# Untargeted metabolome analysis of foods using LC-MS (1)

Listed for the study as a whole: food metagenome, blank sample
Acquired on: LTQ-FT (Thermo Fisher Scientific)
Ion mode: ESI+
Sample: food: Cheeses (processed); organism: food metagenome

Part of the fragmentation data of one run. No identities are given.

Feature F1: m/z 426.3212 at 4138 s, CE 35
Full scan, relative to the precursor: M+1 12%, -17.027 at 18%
[355.3448,16]  [373.1973,100]  [391.2023,14]  [408.2204,8]  [409.3056,3].

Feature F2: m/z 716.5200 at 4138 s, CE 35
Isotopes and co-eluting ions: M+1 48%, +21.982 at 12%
[573.5089,4]  [574.4678,22]  [575.6238,100]  [614.1768,3]  [622.5599,3]  [685.8519,8]  [694.9099,6]  [698.1677,3]  [699.1329,11]  [707.7850,4].

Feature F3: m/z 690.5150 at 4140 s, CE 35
[549.6253,100]  [563.9374,5]  [582.7095,8]  [672.3321,6]  [682.6182,6].

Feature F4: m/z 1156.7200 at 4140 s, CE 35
[344.8008,14]  [455.1572,6]  [483.9926,25]  [552.5699,16]  [921.6993,20]  [1091.6008,100].

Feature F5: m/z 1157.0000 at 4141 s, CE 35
[591.9426,14]  [682.6935,9]  [711.5309,49]  [730.9744,32]  [815.6667,31]  [977.7977,35]  [989.4753,34]  [1007.8169,44]  [1052.8558,100]  [1095.8380,16]  [1129.4209,11].

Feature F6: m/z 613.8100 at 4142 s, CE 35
[265.2719,56]  [270.1806,47]  [287.2303,34]  [325.3818,56]  [375.2427,28]  [421.1617,74]  [437.6780,32]  [499.1888,35]  [547.6862,65]  [550.9614,27]  [569.4468,55]  [589.5594,40]  [595.3155,100]  [596.5821,79].

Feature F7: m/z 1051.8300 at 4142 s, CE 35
[441.2656,15]  [644.6273,10]  [711.3087,14]  [734.8157,7]  [735.4526,12]  [778.7980,8]  [786.9531,8]  [789.2361,19]  [824.8080,10]  [855.5873,36]  [886.1669,12]  [899.3942,24]  [922.0885,5]  [1035.0850,100].

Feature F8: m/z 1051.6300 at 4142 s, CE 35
[441.2834,5]  [673.7229,7]  [1033.2344,6]  [1036.0442,100]  [1037.2561,10]  [1037.9712,9].

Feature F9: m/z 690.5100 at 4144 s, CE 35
[284.0695,4]  [346.2364,6]  [528.2253,6]  [549.5274,100]  [646.7964,4]  [654.4514,5].

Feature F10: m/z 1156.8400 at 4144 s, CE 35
[413.2924,22]  [649.6823,32]  [682.3895,23]  [715.8090,26]  [784.8149,20]  [893.6002,27]  [900.9396,15]  [1062.9672,17]  [1072.8184,29]  [1073.4868,100]  [1081.9281,41]  [1120.6920,74]  [1125.2444,48]  [1134.5420,17].

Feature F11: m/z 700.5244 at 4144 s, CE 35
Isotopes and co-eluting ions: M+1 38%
[266.3313,7]  [337.2446,18]  [338.3238,5]  [364.3383,100]  [365.2496,39]  [570.2153,3]  [672.2307,4]  [682.4499,6]  [683.5207,11].

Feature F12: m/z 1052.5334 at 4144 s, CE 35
[425.2452,7]  [471.1258,8]  [491.1893,6]  [570.3018,13]  [641.7924,11]  [735.4104,67]  [760.2218,9]  [788.4923,15]  [806.4586,27]  [887.4059,100]  [971.5485,13]  [990.8258,40]  [1034.5522,8]  [1035.8545,11].

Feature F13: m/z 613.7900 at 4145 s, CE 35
[301.1019,65]  [322.0767,23]  [327.0833,22]  [337.2820,35]  [457.4755,20]  [487.8293,18]  [489.8895,25]  [506.0880,18]  [531.6663,52]  [570.9389,28]  [577.9590,35]  [595.4626,100]  [596.4122,66]  [604.7534,35].

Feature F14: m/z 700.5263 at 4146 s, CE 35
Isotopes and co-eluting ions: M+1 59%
[337.4066,33]  [364.3124,100]  [682.4572,6]  [683.4335,4].

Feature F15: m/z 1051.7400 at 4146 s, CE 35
[326.3591,16]  [390.8301,16]  [667.6070,20]  [731.5848,57]  [735.4775,100]  [757.4425,22]  [758.3348,30]  [886.3621,20]  [888.4027,50]  [893.0100,99]  [903.4562,22]  [978.7646,22]  [1017.2977,53]  [1041.4269,25].

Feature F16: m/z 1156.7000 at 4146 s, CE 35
[484.2012,29]  [680.4933,11]  [682.7314,35]  [824.3557,25]  [947.0463,11]  [978.0383,28]  [1006.7092,5]  [1007.5288,40]  [1069.1687,11]  [1115.2495,100]  [1120.0399,66]  [1137.1978,12].

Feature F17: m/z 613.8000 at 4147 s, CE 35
[287.2107,37]  [301.0197,73]  [327.1618,42]  [334.9990,26]  [397.3342,36]  [448.9306,24]  [491.7062,34]  [527.6519,25]  [531.3578,48]  [553.4109,21]  [584.5627,21]  [595.2955,100]  [596.4446,33]  [604.3465,44].

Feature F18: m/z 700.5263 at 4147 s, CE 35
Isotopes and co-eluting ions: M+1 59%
[267.2859,3]  [337.3137,36]  [338.4213,11]  [364.3291,100]  [365.4160,33]  [497.6808,3]  [517.2901,5]  [560.7936,4]  [564.4720,4]  [652.9816,5]  [665.5248,3]  [679.7983,4]  [682.7131,4]  [683.5223,7].

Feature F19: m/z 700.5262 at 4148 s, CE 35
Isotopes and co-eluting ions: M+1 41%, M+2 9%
[266.2906,4]  [337.3436,18]  [364.3388,100]  [416.3593,3]  [677.9460,5]  [682.7977,7].

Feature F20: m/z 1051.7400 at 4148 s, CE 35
[562.3958,34]  [570.7340,16]  [734.5523,17]  [735.4878,15]  [888.9048,22]  [902.2812,25]  [920.3234,44]  [938.8538,15]  [977.7904,17]  [997.7434,100]  [1028.7543,47]  [1034.2238,31]  [1035.5745,39]  [1048.9536,27].

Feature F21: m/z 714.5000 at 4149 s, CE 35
[573.5475,100]  [627.1020,8]  [640.4582,7]  [667.9927,3]  [670.4215,6]  [696.2431,14].

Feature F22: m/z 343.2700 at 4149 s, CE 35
[307.3268,5]  [324.7170,4]  [325.3397,100].

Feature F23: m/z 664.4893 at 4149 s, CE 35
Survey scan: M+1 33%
[342.2504,4]  [383.3339,4]  [481.3690,4]  [498.6941,6]  [517.4870,4]  [523.5035,100]  [575.9488,4]  [577.4852,3]  [603.9717,3]  [610.1014,4]  [629.1340,4]  [646.3569,8]  [649.3046,4]  [655.1346,4].

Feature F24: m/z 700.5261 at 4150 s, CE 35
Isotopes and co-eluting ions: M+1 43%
[266.2989,8]  [337.3549,23]  [364.2935,100]  [559.5776,4]  [670.6419,6]  [681.9927,3]  [682.6991,5].

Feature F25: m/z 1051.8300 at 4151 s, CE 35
[340.3282,20]  [491.3461,33]  [592.6643,25]  [722.4601,14]  [731.5439,20]  [735.4490,100]  [761.6364,22]  [792.5856,36]  [809.6516,17]  [858.2422,31]  [888.4559,27]  [964.1843,13]  [999.9261,43]  [1049.8015,14].

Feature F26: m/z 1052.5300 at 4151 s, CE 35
[326.3229,4]  [491.2264,15]  [562.4160,10]  [570.2969,6]  [735.4617,100]  [788.3119,22]  [806.4619,27]  [854.3563,4]  [859.6056,6]  [887.0001,10]  [887.6112,34]  [919.5854,4]  [987.9875,5]  [1034.4460,12].

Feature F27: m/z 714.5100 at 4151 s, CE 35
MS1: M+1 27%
[573.4518,100]  [606.8302,6]  [627.1857,4]  [679.3002,5]  [687.8902,8]  [696.2402,5].

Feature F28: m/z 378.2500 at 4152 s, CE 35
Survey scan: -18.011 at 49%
[113.1266,15]  [145.0244,39]  [216.2367,26]  [227.2324,14]  [284.9495,13]  [288.8893,53]  [312.8052,11]  [332.7104,11]  [337.1415,24]  [342.8725,81]  [360.2742,58]  [361.2699,100]  [366.0249,20]  [370.3596,44].

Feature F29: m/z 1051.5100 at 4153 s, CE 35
[440.7314,20]  [504.0584,40]  [562.3002,15]  [685.5313,41]  [732.0747,49]  [831.3107,33]  [920.7236,24]  [929.5349,51]  [940.7526,24]  [954.9576,21]  [985.6141,42]  [997.4016,100]  [1009.7540,20]  [1037.2637,30].

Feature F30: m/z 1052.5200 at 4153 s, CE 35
[491.4671,12]  [570.3997,10]  [641.4437,5]  [735.3764,100]  [788.4502,26]  [806.5060,26]  [886.8793,5]  [887.6014,30]  [896.4548,5]  [940.1613,5]  [963.8560,7]  [971.2335,5]  [1006.1023,7]  [1038.5137,8].

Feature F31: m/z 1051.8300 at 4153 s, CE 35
[475.2050,12]  [491.2745,47]  [735.3895,100]  [799.9225,14]  [809.6206,9]  [870.6224,12]  [886.2365,53]  [889.3710,25]  [894.5249,8]  [900.6851,16]  [921.5200,6]  [1021.1597,30]  [1026.6577,12]  [1033.5039,22].

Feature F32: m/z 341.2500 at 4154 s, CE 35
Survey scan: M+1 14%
[162.9814,5]  [231.0370,4]  [305.2319,6]  [323.2245,100].

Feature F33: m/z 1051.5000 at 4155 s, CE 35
[275.9166,24]  [520.6355,94]  [750.6781,34]  [801.9797,49]  [989.3445,100].

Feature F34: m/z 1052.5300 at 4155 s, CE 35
[469.5353,7]  [491.2021,21]  [491.8322,5]  [526.6873,7]  [534.1255,6]  [570.4191,16]  [571.4302,6]  [643.7778,5]  [735.5674,100]  [806.5431,48]  [869.6277,7]  [887.6440,26]  [959.3257,7]  [1007.1920,5].

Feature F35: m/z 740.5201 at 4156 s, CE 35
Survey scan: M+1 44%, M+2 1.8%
[397.3660,4]  [478.2720,3]  [496.3148,12]  [567.4263,5]  [595.2715,7]  [596.6348,3]  [600.4185,6]  [601.4515,100]  [641.3223,6]  [643.2689,4]  [732.8151,6].

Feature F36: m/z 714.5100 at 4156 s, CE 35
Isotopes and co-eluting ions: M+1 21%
[573.5083,100]  [628.1921,15]  [696.4118,9].

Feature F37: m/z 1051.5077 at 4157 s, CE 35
[574.2993,7]  [711.4337,9]  [733.4944,16]  [796.4069,36]  [804.7863,5]  [881.3328,44]  [898.7251,5]  [936.6002,23]  [954.0461,33]  [959.3094,7]  [961.6190,13]  [1015.6536,12]  [1023.5370,100]  [1036.8511,9].

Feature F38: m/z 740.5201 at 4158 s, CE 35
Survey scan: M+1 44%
[451.4631,3]  [488.4453,4]  [600.5437,24]  [601.5395,100]  [603.4048,7]  [643.6315,4]  [653.3896,5]  [699.2821,10]  [712.9094,3]  [722.5838,6].

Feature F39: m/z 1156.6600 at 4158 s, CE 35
[514.3127,21]  [563.8376,34]  [583.1987,20]  [600.9734,100]  [682.8574,62]  [720.1842,43]  [880.5511,51]  [900.6581,36]  [960.1082,70]  [977.6031,14]  [1007.6299,71]  [1025.8062,18]  [1128.7731,43]  [1138.0858,56].

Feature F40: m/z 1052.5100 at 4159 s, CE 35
[453.0026,5]  [491.3428,23]  [562.3174,6]  [570.2905,9]  [643.4854,7]  [735.4819,100]  [788.5461,12]  [806.6122,31]  [882.7081,6]  [887.5865,36]  [957.4641,9]  [974.7175,10]  [1021.3544,12]  [1029.1696,10].

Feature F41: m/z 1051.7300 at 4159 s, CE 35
[563.4343,26]  [570.3301,34]  [578.0031,35]  [735.4003,92]  [806.0939,40]  [842.0217,44]  [886.2146,36]  [997.3889,100]  [999.8397,39]  [1004.3409,69]  [1008.3113,26]  [1010.2731,85]  [1033.4224,38]  [1034.0615,33].

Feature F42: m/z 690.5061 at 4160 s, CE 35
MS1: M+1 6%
[456.3920,4]  [487.3839,3]  [549.5962,100]  [630.6130,4]  [636.2304,4]  [637.4736,3]  [639.8781,5]  [644.1987,5]  [672.4301,9]  [680.9350,3].

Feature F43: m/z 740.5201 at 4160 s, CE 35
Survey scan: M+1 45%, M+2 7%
[496.2379,6]  [599.9700,11]  [601.4619,100]  [642.4754,3].

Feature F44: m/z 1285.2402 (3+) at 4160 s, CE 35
[1438.3110,3]  [1781.3743,4]  [1802.4010,5]  [1978.3226,10]  [1991.7511,4]  [1997.9120,100]  [1999.4993,6].

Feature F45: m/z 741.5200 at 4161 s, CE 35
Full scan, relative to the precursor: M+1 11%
[599.7723,32]  [600.6223,100].

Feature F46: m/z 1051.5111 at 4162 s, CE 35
[491.3803,26]  [562.1779,11]  [570.4863,7]  [641.2778,10]  [735.5050,100]  [788.4481,9]  [806.4177,24]  [809.4075,3]  [869.8353,4]  [887.5704,40]  [932.8901,3]  [956.0076,6]  [984.5720,8]  [1034.5330,8].

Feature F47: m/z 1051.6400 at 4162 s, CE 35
[326.0172,9]  [467.8224,13]  [561.1899,26]  [567.4843,9]  [596.9897,17]  [791.5155,6]  [805.1431,10]  [886.3896,100]  [920.6187,10]  [926.3119,12]  [952.1567,13]  [978.6208,26]  [1010.9229,6]  [1018.9724,18].

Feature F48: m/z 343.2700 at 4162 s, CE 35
[243.0044,4]  [247.2402,4]  [255.1847,4]  [283.2242,3]  [301.1019,9]  [307.3672,8]  [308.3218,6]  [325.3229,100].

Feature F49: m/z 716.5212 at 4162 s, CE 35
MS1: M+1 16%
[575.4688,100]  [576.0698,8]  [605.6302,9]  [621.2179,3]  [628.1824,4]  [655.6448,8]  [670.1233,3]  [680.9537,5]  [698.2880,4]  [706.0612,5].

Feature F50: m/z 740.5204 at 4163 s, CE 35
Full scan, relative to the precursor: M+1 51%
[599.6314,100].

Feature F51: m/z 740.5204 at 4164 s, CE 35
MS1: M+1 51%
[599.8273,31]  [600.5428,100].

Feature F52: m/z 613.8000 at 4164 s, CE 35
[350.9917,19]  [419.1324,81]  [457.1129,20]  [499.2756,25]  [511.1962,82]  [530.5089,25]  [548.3209,32]  [558.0809,100]  [578.3894,53]  [582.5816,65]  [586.9061,35]  [590.4423,24]  [595.0208,52]  [596.1658,51].

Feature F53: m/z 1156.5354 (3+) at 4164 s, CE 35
[1331.4330,21]  [1904.8568,25]  [1947.3757,34]  [1955.3351,26]  [1959.8768,19]  [1961.2560,17]  [1974.3186,34]  [1976.2965,17]  [1977.2281,25]  [1978.5085,33]  [1983.2096,55]  [1988.6410,21]  [1990.6324,88]  [1991.3827,100].

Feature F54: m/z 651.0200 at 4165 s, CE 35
[184.0894,7]  [218.9976,12]  [247.1251,11]  [248.1564,11]  [318.0927,7]  [408.4022,7]  [502.9217,9]  [509.4741,15]  [545.0892,6]  [553.5905,5]  [568.9936,100]  [586.9512,9]  [618.9465,7]  [641.5516,10].

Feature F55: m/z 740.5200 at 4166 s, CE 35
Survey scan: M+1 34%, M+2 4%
[599.5961,100].

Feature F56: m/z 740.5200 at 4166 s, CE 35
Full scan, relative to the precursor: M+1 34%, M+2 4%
[599.8312,21]  [600.5302,100].

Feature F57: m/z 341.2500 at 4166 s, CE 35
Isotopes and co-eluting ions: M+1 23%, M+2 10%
[305.2939,5]  [323.2809,100].

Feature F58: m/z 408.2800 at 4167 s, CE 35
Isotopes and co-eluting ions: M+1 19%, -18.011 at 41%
[223.2122,27]  [263.0959,29]  [264.3322,38]  [265.2876,22]  [271.0725,69]  [301.2388,49]  [309.2058,25]  [321.2462,44]  [323.3007,24]  [341.2343,61]  [345.3371,35]  [365.7262,58]  [373.0287,69]  [375.9140,100].

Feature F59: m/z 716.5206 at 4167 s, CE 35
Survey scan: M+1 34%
[570.4677,7]  [574.5256,22]  [575.6000,100]  [614.4482,4]  [615.3542,3]  [688.3248,4]  [696.5632,7].

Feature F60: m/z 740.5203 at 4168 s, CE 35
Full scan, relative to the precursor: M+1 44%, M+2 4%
[599.5443,100].

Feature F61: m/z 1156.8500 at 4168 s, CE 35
[665.3624,8]  [666.4375,9]  [682.6174,97]  [841.5862,7]  [884.7404,7]  [926.4412,8]  [989.8450,21]  [1007.7029,66]  [1020.2351,13]  [1093.9667,100]  [1094.7913,6].

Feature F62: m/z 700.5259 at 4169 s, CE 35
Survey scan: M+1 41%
[337.2726,20]  [338.2652,8]  [364.3728,100]  [365.3240,25]  [560.5724,3]  [683.3693,9]  [691.0290,9].

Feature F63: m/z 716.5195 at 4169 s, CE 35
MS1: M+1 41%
[574.9227,29]  [575.6452,100]  [595.9120,6]  [614.0974,5]  [614.9827,8]  [650.6734,5]  [698.2487,8]  [699.5511,6].

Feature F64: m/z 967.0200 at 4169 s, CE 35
[648.3011,13]  [678.3600,20]  [685.2572,20]  [734.6381,23]  [778.0377,18]  [778.7070,16]  [817.3403,19]  [864.0215,28]  [888.5139,24]  [902.4985,20]  [908.7789,15]  [929.4138,100]  [948.6550,14]  [949.9073,15].

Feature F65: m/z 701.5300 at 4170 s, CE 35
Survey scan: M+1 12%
[266.3320,6]  [337.1840,16]  [338.3084,8]  [364.3430,100]  [365.3964,42]  [489.4690,3]  [598.1591,7]  [682.7192,10]  [683.6229,13]  [684.4695,4].

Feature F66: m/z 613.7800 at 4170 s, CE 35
[483.3778,100]  [526.5964,25]  [582.2534,8]  [595.7610,91].

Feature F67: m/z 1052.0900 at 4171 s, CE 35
[430.4593,11]  [476.0037,6]  [491.2701,23]  [562.5266,7]  [570.2939,7]  [658.7238,6]  [733.2052,7]  [735.3477,100]  [779.8728,5]  [787.3296,9]  [806.5209,6]  [886.1543,43]  [920.9917,10]  [1007.3668,6].

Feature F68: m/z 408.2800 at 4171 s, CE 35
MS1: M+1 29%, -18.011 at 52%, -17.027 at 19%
[147.1813,7]  [249.1992,6]  [261.2834,13]  [263.1090,9]  [341.2561,32]  [359.0244,6]  [359.6894,35]  [372.7394,11]  [377.3094,11]  [385.8206,7]  [390.3839,100]  [391.2865,48]  [392.2971,5]  [399.0152,20].

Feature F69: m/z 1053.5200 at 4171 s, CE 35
[471.4474,12]  [491.2402,46]  [563.2345,10]  [570.4934,15]  [735.3171,100]  [736.3278,93]  [788.4581,13]  [789.4575,12]  [806.3385,23]  [807.4857,44]  [887.6189,51]  [888.5629,43]  [1035.1056,11]  [1035.9844,11].

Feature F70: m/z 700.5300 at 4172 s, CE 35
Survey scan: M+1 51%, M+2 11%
[266.2726,9]  [337.2344,21]  [364.3780,100]  [641.8806,3]  [682.3674,9].

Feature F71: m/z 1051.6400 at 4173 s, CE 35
[491.4849,28]  [534.4843,59]  [658.6349,18]  [734.8370,100]  [735.5566,70]  [848.2950,58]  [849.3660,17]  [885.9498,72]  [886.6313,17]  [936.3889,18]  [953.3662,38]  [1015.4602,44]  [1032.9126,28]  [1034.1353,16].

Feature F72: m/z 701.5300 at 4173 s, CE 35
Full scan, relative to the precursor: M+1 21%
[337.2498,23]  [338.2307,13]  [364.3165,100]  [511.4442,4]  [588.8472,6]  [664.0385,6]  [682.5601,6]  [683.3648,7]  [684.3777,10].

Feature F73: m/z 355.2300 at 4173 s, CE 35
[211.0914,3]  [243.1833,3]  [261.2524,3]  [309.0706,4]  [319.3381,5]  [331.1749,4]  [332.0018,4]  [337.3317,100].

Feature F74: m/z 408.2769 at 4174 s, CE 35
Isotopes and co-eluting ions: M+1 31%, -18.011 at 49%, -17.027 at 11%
[155.0850,13]  [334.2015,14]  [337.3696,16]  [341.3842,37]  [348.3558,20]  [359.2211,28]  [362.2948,12]  [365.3303,19]  [367.3161,32]  [375.2509,13]  [377.3803,16]  [390.4785,100]  [391.3352,84]  [399.1279,38].

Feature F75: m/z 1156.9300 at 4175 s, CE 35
[514.5677,35]  [682.4641,88]  [745.1434,26]  [852.2137,25]  [946.0845,46]  [1004.1447,42]  [1019.4955,29]  [1045.5094,32]  [1046.2034,100]  [1055.0109,29]  [1119.5824,29]  [1120.7964,34]  [1138.5736,26]  [1140.8130,76].

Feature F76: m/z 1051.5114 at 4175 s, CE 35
[472.3193,9]  [491.2769,27]  [492.1612,7]  [718.1149,6]  [720.4012,7]  [735.4378,54]  [736.4816,100]  [807.6548,23]  [870.7473,6]  [887.2832,33]  [888.6781,53]  [915.6653,7]  [940.7026,6]  [1035.3070,13].

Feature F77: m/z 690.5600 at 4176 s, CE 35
[300.1779,4]  [383.2554,3]  [418.4414,3]  [432.6860,4]  [549.4627,100]  [550.1165,3]  [599.4304,6]  [650.6432,6]  [655.1461,5]  [672.0115,6]  [681.3487,9].

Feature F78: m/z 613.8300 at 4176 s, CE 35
[281.0326,15]  [296.7831,19]  [313.3518,13]  [340.1782,12]  [448.1848,18]  [511.4864,11]  [540.1391,51]  [550.2497,13]  [567.4880,18]  [577.3881,23]  [591.5851,18]  [595.3375,100]  [596.3105,29]  [605.1479,24].

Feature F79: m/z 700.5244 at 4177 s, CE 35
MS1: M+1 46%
[337.3358,19]  [364.2429,100]  [682.4711,13].

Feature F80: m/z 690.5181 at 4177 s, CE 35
[549.5810,100]  [672.1647,6].

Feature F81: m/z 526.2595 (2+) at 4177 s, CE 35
[313.4456,10]  [415.2338,8]  [444.1225,9]  [483.4000,15]  [490.9740,8]  [491.5935,16]  [508.1900,17]  [509.0041,10]  [735.4615,45]  [805.4901,11]  [869.0825,9]  [885.6868,11]  [886.3715,100]  [887.3946,17].

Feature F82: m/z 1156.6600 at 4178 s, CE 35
[475.0217,35]  [480.3672,18]  [499.0334,38]  [583.5264,38]  [603.2742,20]  [644.4602,21]  [682.4930,59]  [786.3021,11]  [827.8242,13]  [908.5747,48]  [1007.4819,29]  [1083.7131,45]  [1124.9092,100]  [1131.6660,81].

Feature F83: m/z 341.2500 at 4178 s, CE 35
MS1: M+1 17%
[287.0520,3]  [295.0651,3]  [323.2692,100].

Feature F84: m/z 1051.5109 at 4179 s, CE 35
[517.9953,58]  [591.6069,49]  [701.1884,27]  [735.5176,40]  [741.0004,76]  [743.4586,25]  [847.8918,100]  [864.2697,50]  [926.4799,47]  [962.7566,28]  [1005.3057,26]  [1016.0288,81]  [1028.3328,30]  [1033.2085,23].

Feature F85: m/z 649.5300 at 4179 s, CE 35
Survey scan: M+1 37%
[184.0737,100]  [312.1094,8]  [345.0623,7]  [459.2528,17]  [482.9713,9]  [519.3508,9]  [545.1334,7]  [553.0533,10]  [590.6521,12]  [591.2736,9]  [603.1579,7]  [631.2376,5]  [632.1599,10]  [634.8704,6].

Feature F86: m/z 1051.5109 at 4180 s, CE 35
[392.3896,10]  [491.0809,14]  [562.2911,11]  [570.4598,22]  [643.1429,10]  [648.1442,11]  [735.4837,98]  [736.4930,100]  [789.5715,10]  [806.4617,26]  [807.4955,34]  [887.3505,57]  [888.4194,36]  [938.8665,21].

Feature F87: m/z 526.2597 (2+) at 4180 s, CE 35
[166.3975,7]  [317.0796,15]  [443.8140,11]  [469.2910,8]  [508.2250,11]  [518.3672,6]  [570.2812,15]  [582.5886,5]  [735.4399,70]  [787.4824,6]  [788.4742,5]  [806.5500,10]  [809.5778,8]  [886.3911,100].

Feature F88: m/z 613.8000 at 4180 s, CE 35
[313.2360,66]  [383.2011,55]  [404.3026,49]  [441.3175,49]  [464.0178,48]  [472.6855,48]  [487.5108,72]  [535.4713,56]  [564.5530,60]  [567.2665,64]  [577.3992,57]  [594.2411,72]  [595.1573,86]  [596.3804,100].

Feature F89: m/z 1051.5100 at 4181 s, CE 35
[324.3261,22]  [681.4449,22]  [758.2950,25]  [831.3705,20]  [871.0406,21]  [935.0653,31]  [962.0736,42]  [964.6250,18]  [991.2310,26]  [997.7166,78]  [1023.3191,51]  [1023.9434,100]  [1033.5923,39]  [1035.7917,60].

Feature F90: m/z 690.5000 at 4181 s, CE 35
[447.4678,10]  [549.5037,100]  [652.6392,10]  [676.2406,9].

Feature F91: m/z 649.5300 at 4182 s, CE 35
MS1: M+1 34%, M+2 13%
[183.9805,100]  [406.0126,35]  [440.0884,21]  [442.9901,15]  [508.5849,25]  [519.8330,27]  [533.5954,56]  [606.6934,38]  [607.6083,20]  [615.2547,27]  [619.2527,26]  [626.9006,39]  [631.5493,48]  [638.5997,67].
